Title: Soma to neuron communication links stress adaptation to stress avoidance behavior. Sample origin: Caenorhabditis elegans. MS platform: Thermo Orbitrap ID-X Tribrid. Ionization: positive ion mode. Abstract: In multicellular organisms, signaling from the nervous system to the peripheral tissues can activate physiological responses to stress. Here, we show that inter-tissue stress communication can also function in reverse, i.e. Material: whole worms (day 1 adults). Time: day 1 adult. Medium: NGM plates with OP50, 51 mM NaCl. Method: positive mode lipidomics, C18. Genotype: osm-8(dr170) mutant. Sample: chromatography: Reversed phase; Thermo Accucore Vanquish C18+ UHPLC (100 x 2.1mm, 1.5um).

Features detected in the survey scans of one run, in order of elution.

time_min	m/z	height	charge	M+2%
9.39	447.417	3.2e5	1	-
9.39	612.483	3.2e5	1	-
9.39	470.493	3.2e5	-	-
9.39	764.522	2.9e5	1	-
9.42	790.535	9.3e5	1	-
9.42	802.536	8.1e5	1	15
9.42	826.607	5.0e5	1	-
9.42	442.462	3.5e5	1	-
9.44	838.606	4.4e5	1	20
9.44	783.562	4.3e5	-	-
9.47	893.673	3.0e5	1	-
9.47	727.509	1.4e5	-	-
9.47	764.579	1.1e5	-	-
9.47	320.170	1.0e5	-	-
9.49	806.608	6.4e5	1	-
9.49	807.509	2.2e5	-	-
9.49	816.612	2.2e5	1	-
9.49	806.647	1.8e5	-	-
9.49	907.688	1.7e5	1	-
9.52	817.558	4.9e5	2	-
9.52	1220.341	3.5e5	2	-
9.52	844.525	2.9e5	1	-
9.52	427.414	2.4e5	-	-
9.52	910.553	2.0e5	1	-
9.52	1231.333	1.7e5	-	-
9.52	923.510	1.2e5	-	-
9.52	825.542	1.0e5	-	-
9.54	923.683	2.1e5	1	-
9.54	742.538	1.2e5	-	-
9.57	688.491	4.2e5	1	-
9.57	829.053	2.9e5	-	-
9.57	650.476	1.6e5	-	-
9.62	512.467	3.5e5	1	-
9.64	703.575	7.0e5	1	-
9.64	840.622	5.9e5	1	-
9.67	811.559	2.0e5	1	-
9.70	787.619	6.0e5	1	-
9.70	764.542	5.1e5	1	108
9.70	738.507	4.6e5	1	-
9.70	758.581	3.2e5	-	-
9.70	785.603	3.0e5	1	-
9.70	1486.108	2.5e5	1	64
9.70	520.311	1.3e5	-	-
9.72	816.551	8.1e5	-	-
9.72	852.622	5.5e5	1	-
9.72	368.389	5.2e5	1	-
9.72	802.606	3.9e5	1	-
9.72	814.559	2.2e5	1	-
9.80	804.551	9.6e5	1	-
9.80	399.337	6.8e5	1	-
9.80	754.538	1.2e5	-	-
9.82	714.507	7.8e5	1	-
9.82	676.491	5.3e5	1	-
9.82	820.585	4.1e5	1	-
9.82	890.638	1.7e5	1	-
9.82	504.316	1.6e5	-	-
9.85	448.290	4.9e5	-	-
9.85	350.217	4.4e5	1	-
9.85	791.555	2.1e5	-	-
9.85	378.248	1.9e5	-	-
9.85	482.296	1.3e5	-	-
9.85	774.528	1.2e5	-	-
9.87	348.238	2.6e5	-	-
9.87	816.575	1.5e5	-	-
9.90	792.554	7.0e5	1	-
9.90	854.566	5.1e5	1	18
9.90	1106.783	2.0e5	1	-
9.90	311.146	1.1e5	-	-
9.90	508.311	1.1e5	-	-
9.92	698.499	8.1e5	1	11
9.92	739.526	5.9e5	1	-
9.92	553.895	3.2e5	2	-
9.92	392.264	3.1e5	1	-
9.92	768.577	2.0e5	1	-
9.92	478.389	1.9e5	1	-
9.92	522.327	1.7e5	-	-
9.92	916.590	1.2e5	-	-
9.92	397.183	1.1e5	-	-
9.92	399.199	1.0e5	-	-
9.95	364.233	5.3e5	1	-
9.95	334.222	3.8e5	1	-
9.95	506.332	1.8e5	-	-
9.95	424.254	1.4e5	-	-
9.95	295.115	1.1e5	-	-
9.97	390.249	4.4e5	-	-
9.97	408.259	4.0e5	1	-
9.97	688.491	3.4e5	1	-
9.97	352.233	3.2e5	-	-
9.97	374.254	2.7e5	-	-
9.97	450.306	1.7e5	-	-
9.97	336.238	1.3e5	-	-
9.97	790.538	1.2e5	-	-
9.97	410.275	1.1e5	-	-
10.00	466.301	1.6e5	-	-
10.03	726.507	7.7e5	1	14
10.05	760.488	3.7e5	1	-
10.05	703.575	3.4e5	1	-
10.05	1476.006	2.1e5	1	-
10.05	744.591	1.1e5	-	-
10.08	802.606	7.3e5	1	14
10.08	841.570	5.4e5	1	19
10.08	1488.100	3.1e5	1	38
10.08	1482.053	2.9e5	1	57
10.08	775.559	1.6e5	-	-
10.08	869.601	1.1e5	-	-
10.10	744.509	1.4e5	-	-
10.10	730.538	1.2e5	-	-
10.10	609.325	1.0e5	-	-
10.13	840.622	8.7e5	1	19
10.13	427.251	4.7e5	1	16
10.15	786.504	5.4e5	1	-
10.15	604.370	4.4e5	1	-
10.15	778.559	3.8e5	1	-
10.15	587.343	3.0e5	1	-
10.15	569.333	1.2e5	-	-
10.18	735.601	3.5e5	1	-
10.18	632.401	1.1e5	-	-
10.20	781.645	1.0e5	-	-
10.23	852.621	8.3e5	1	19
10.23	743.556	1.6e5	-	-
10.23	444.259	1.0e5	-	-
10.25	828.622	2.8e5	1	-
10.25	794.617	1.6e5	-	-
10.28	792.551	6.1e5	1	-
10.28	880.590	3.8e5	1	-
10.28	683.464	1.5e5	1	-
10.30	752.522	8.5e5	1	-
10.35	702.506	9.8e5	1	11
10.35	714.507	4.0e5	1	-
10.35	664.491	2.3e5	-	-
10.38	1006.766	2.9e5	1	-
10.41	733.585	3.8e5	1	-
10.41	503.887	2.0e5	2	-
10.41	808.544	1.6e5	-	-
10.41	895.690	1.4e5	1	-
10.43	740.522	8.3e5	1	11
10.43	846.540	1.3e5	1	-
10.43	819.574	1.1e5	-	-
10.46	851.635	5.6e5	1	-
10.46	706.538	2.9e5	1	-
10.46	779.555	1.4e5	-	-
10.46	746.651	1.4e5	-	-
10.48	730.538	1.5e5	-	-
10.48	327.141	1.2e5	-	-
10.53	805.571	4.1e5	-	-
10.53	463.412	1.8e5	-	-
10.53	788.543	1.2e5	1	-
10.56	441.430	1.0e6	1	-
10.58	770.604	5.0e5	-	-
10.58	790.538	4.2e5	1	-
10.58	755.539	4.0e5	1	-
10.58	816.551	2.3e5	-	-
10.58	1464.100	1.6e5	1	-
10.58	770.629	1.4e5	1	-
10.58	874.554	1.4e5	-	-
10.58	782.060	1.2e5	-	-
10.61	790.606	6.7e5	1	10
10.61	904.590	2.5e5	1	-
10.61	852.622	2.2e5	1	-
10.61	857.675	1.6e5	1	-
10.61	771.526	1.6e5	-	-
10.61	808.525	1.4e5	1	-
10.63	1476.286	3.0e5	1	-
10.63	1470.193	2.9e5	1	-
10.63	796.700	2.2e5	-	-
10.63	878.637	2.0e5	1	-
10.66	452.394	1.1e5	-	-
10.71	896.630	4.4e5	1	18
10.71	736.488	1.0e5	-	-
10.74	739.597	4.4e5	1	-
10.74	724.488	1.5e5	-	-
10.74	763.559	1.4e5	1	-
10.74	366.248	1.4e5	-	-
10.74	433.254	1.0e5	-	-
10.76	766.558	2.4e5	1	-
10.76	906.483	1.1e5	-	-
10.79	789.574	2.9e5	1	-
10.79	762.504	1.4e5	-	-
10.79	758.605	1.1e5	-	-
10.81	816.622	1.0e6	1	13
10.81	1498.084	1.3e5	1	-
10.84	792.573	6.9e5	1	-
10.84	720.554	3.9e5	1	-
10.84	797.530	1.3e5	-	-
10.84	603.534	1.1e5	-	-
10.86	856.582	3.2e5	1	-
10.86	892.653	1.9e5	1	-
10.89	774.504	5.9e5	1	-
10.89	404.264	4.3e5	-	-
10.89	438.270	2.0e5	-	-
10.89	466.301	1.5e5	-	-
10.89	532.311	1.2e5	-	-
10.89	536.343	1.1e5	-	-
10.91	436.342	8.8e5	1	-
10.91	420.259	4.8e5	-	-
10.91	413.266	4.6e5	1	-
10.91	454.265	1.5e5	-	-
10.91	329.157	1.2e5	-	-
10.91	793.595	1.1e5	-	-
10.91	383.168	1.0e5	-	-
10.91	441.209	1.0e5	-	-
10.91	343.174	9.8e4	-	-
10.94	728.522	4.6e5	1	-
10.94	478.301	2.1e5	-	-
10.94	804.551	1.6e5	1	-
10.94	385.183	1.6e5	-	-
10.94	339.141	1.5e5	-	-
10.94	397.183	1.4e5	-	-
10.94	352.196	1.4e5	-	-
10.94	357.152	1.3e5	-	-
10.94	407.247	1.1e5	-	-
10.94	283.115	1.1e5	-	-
10.94	399.199	1.1e5	-	-
10.94	367.173	1.1e5	-	-
10.94	455.225	1.0e5	-	-
10.94	251.128	1.0e5	-	-
10.94	345.152	1.0e5	-	-
10.94	273.133	9.8e4	-	-
10.96	1006.766	3.1e5	1	-
10.96	295.115	1.1e5	-	-
10.96	641.302	9.8e4	-	-
10.99	751.619	9.2e5	1	-
10.99	631.496	6.3e5	1	-
10.99	673.543	5.4e5	1	-
10.99	654.509	3.3e5	1	-
11.01	866.638	9.6e5	1	13
11.01	644.492	3.1e5	1	-
11.01	687.559	2.6e5	1	-
11.04	820.544	3.2e5	1	-
11.04	756.554	2.6e5	-	-
11.04	825.575	2.2e5	2	-
11.04	718.537	1.1e5	-	-
11.04	628.499	9.6e4	-	-
11.06	832.076	2.6e5	-	-
11.06	843.068	1.9e5	-	-
11.06	907.689	1.9e5	1	-
11.06	1252.858	1.6e5	-	-
11.06	1241.363	1.4e5	2	-
11.06	921.704	1.3e5	1	-
11.06	925.574	1.3e5	-	-
11.09	820.519	2.6e5	1	-
11.09	858.539	1.8e5	-	-
11.09	937.699	1.3e5	1	-
11.09	820.505	1.1e5	-	-
11.11	924.568	1.2e5	-	-
11.14	788.520	1.2e5	-	-
11.17	664.491	2.2e5	1	-
11.17	520.347	1.0e5	-	-
11.19	793.571	3.6e5	1	-
11.19	466.301	1.5e5	-	-
11.19	776.544	1.2e5	-	-
11.22	837.620	1.5e5	-	-
11.22	624.418	1.2e5	-	-
11.22	652.449	1.0e5	-	-
11.22	607.391	1.0e5	-	-
11.24	818.567	8.3e5	1	-
11.24	780.551	6.7e5	1	-
11.24	819.588	6.0e5	-	-
11.24	748.528	1.9e5	1	-
11.24	744.554	1.9e5	1	-
11.24	847.617	1.8e5	1	-
11.24	802.559	1.5e5	1	-
11.24	824.541	1.4e5	-	-
11.27	854.638	5.7e5	1	17
11.27	816.622	4.5e5	1	19
11.27	774.503	1.8e5	1	-
11.27	750.504	1.2e5	1	-
11.27	742.536	1.1e5	-	-
11.27	1487.086	9.7e4	-	-
11.29	717.590	7.9e5	1	-
11.29	778.538	4.4e5	1	-
11.29	712.488	1.6e5	-	-
11.32	784.546	3.4e5	1	-
11.32	888.568	1.1e5	1	-
11.34	1474.084	3.7e5	1	-
11.34	901.700	1.2e5	1	-
11.37	784.632	4.8e5	1	-
11.37	784.622	4.5e5	-	-
11.37	795.574	2.0e5	2	-
11.37	784.523	2.0e5	1	-
11.37	822.540	1.8e5	1	-
11.37	871.689	1.6e5	1	-
11.37	807.070	1.4e5	-	-
11.37	885.705	1.1e5	-	-
11.37	776.569	1.1e5	2	-
11.39	768.551	9.1e5	1	-
11.39	804.622	5.5e5	1	20
11.39	1492.131	1.9e5	1	48
11.39	746.613	1.1e5	-	-
11.42	680.524	3.0e5	1	-
11.44	823.604	4.7e5	1	-
11.50	466.462	1.6e5	-	-
11.50	777.575	1.2e5	1	-
11.50	695.986	1.1e5	-	-
11.52	738.505	2.7e5	1	-
11.55	1476.091	1.7e5	-	-
11.55	875.684	9.9e4	1	-
11.57	1486.083	2.2e5	1	-
11.57	770.061	2.0e5	-	-
11.57	845.674	1.9e5	1	-
11.57	796.526	1.5e5	1	-
11.57	862.555	1.1e5	1	-
11.57	678.506	9.9e4	-	-
11.60	758.605	3.0e5	-	-
11.60	781.052	1.5e5	-	-
11.60	614.572	1.2e5	-	-
11.60	1498.085	1.1e5	1	-
11.62	789.574	1.2e5	-	-
11.65	438.270	1.5e5	-	-
11.65	776.579	1.2e5	-	-
11.65	762.504	1.1e5	-	-
11.67	751.619	5.9e5	1	-
11.67	352.233	2.6e5	-	-
11.67	792.574	1.7e5	1	-
11.67	522.327	1.4e5	-	-
11.67	794.533	1.2e5	-	-
11.67	341.157	1.0e5	-	-
11.67	367.173	1.0e5	-	-
11.70	788.520	1.8e5	-	-
11.70	720.554	1.4e5	-	-
11.70	385.183	1.3e5	-	-
11.70	410.275	1.2e5	-	-
11.70	482.296	1.1e5	-	-
11.72	644.619	1.1e5	-	-
11.75	818.566	5.6e5	1	-
11.75	658.598	4.7e5	1	-
11.75	854.638	4.2e5	1	-
11.75	469.498	3.8e5	1	-
11.75	547.399	2.6e5	1	-
11.75	433.477	2.4e5	-	-
11.75	616.588	1.8e5	1	-
11.75	671.594	1.5e5	-	-
11.75	599.561	1.4e5	-	-
11.75	800.520	1.3e5	-	-
11.75	732.554	1.1e5	1	-
11.77	770.569	3.8e5	1	-
11.77	856.582	1.7e5	-	-
11.77	635.522	1.6e5	-	-
11.77	892.653	1.5e5	-	-
11.77	656.582	1.1e5	-	-
11.77	1388.128	1.0e5	1	-
11.80	630.567	3.0e5	1	-
11.80	754.652	2.7e5	-	-
11.80	791.568	2.5e5	-	-
11.80	830.567	2.5e5	1	-
11.80	1366.146	2.4e5	1	-
11.80	870.729	1.4e5	1	-
11.80	441.467	1.3e5	-	-
11.80	700.644	1.1e5	-	-
11.83	764.604	6.7e5	2	-
11.83	1140.906	4.7e5	2	-
11.83	854.733	2.5e5	1	-
11.83	867.641	1.4e5	-	-
11.83	764.101	1.2e5	-	-
11.85	754.571	5.1e5	-	-
11.85	840.718	3.1e5	1	18
11.85	1499.175	3.0e5	-	-
11.85	753.555	2.6e5	1	-
11.85	753.530	1.6e5	-	-
11.85	1151.897	1.6e5	2	-
11.85	910.645	1.5e5	-	-
11.85	814.676	1.3e5	-	-
11.88	751.601	4.2e5	-	-
11.88	776.095	2.2e5	-	-
11.88	857.599	1.6e5	1	-
11.90	810.656	2.1e5	-	-
11.90	866.638	1.5e5	-	-
11.93	680.525	2.4e5	1	-
11.93	1469.128	2.1e5	1	41
11.95	582.473	3.9e5	1	-
11.95	999.685	1.9e5	1	-
11.95	630.509	1.3e5	-	-
11.98	728.522	5.6e5	1	-
11.98	522.488	3.6e5	1	-
11.98	807.587	2.6e5	-	-
11.98	738.505	2.1e5	1	-
12.00	678.507	9.0e5	1	-
12.00	810.550	1.4e5	1	-
12.00	1488.100	1.3e5	1	-
12.00	810.561	1.0e5	-	-
12.03	779.627	1.6e5	1	-
12.03	1458.053	1.1e5	1	-
12.05	844.582	9.4e5	1	18
12.05	880.653	7.3e5	1	20
12.05	830.638	4.1e5	1	-
12.05	1484.069	2.0e5	1	-
12.08	764.520	3.7e5	1	-
12.08	1446.053	1.0e5	-	-
12.11	819.586	1.6e5	-	-
12.13	524.504	1.9e5	1	-
12.13	780.591	1.7e5	1	-
12.13	645.476	1.3e5	-	-
12.13	1289.944	1.3e5	1	-
12.13	276.180	1.1e5	-	-
12.16	766.538	4.3e5	1	-
12.16	478.301	2.0e5	-	-
12.16	450.306	1.6e5	-	-
12.16	726.504	1.3e5	1	-
12.18	413.266	3.4e5	-	-
12.18	378.249	2.0e5	-	-
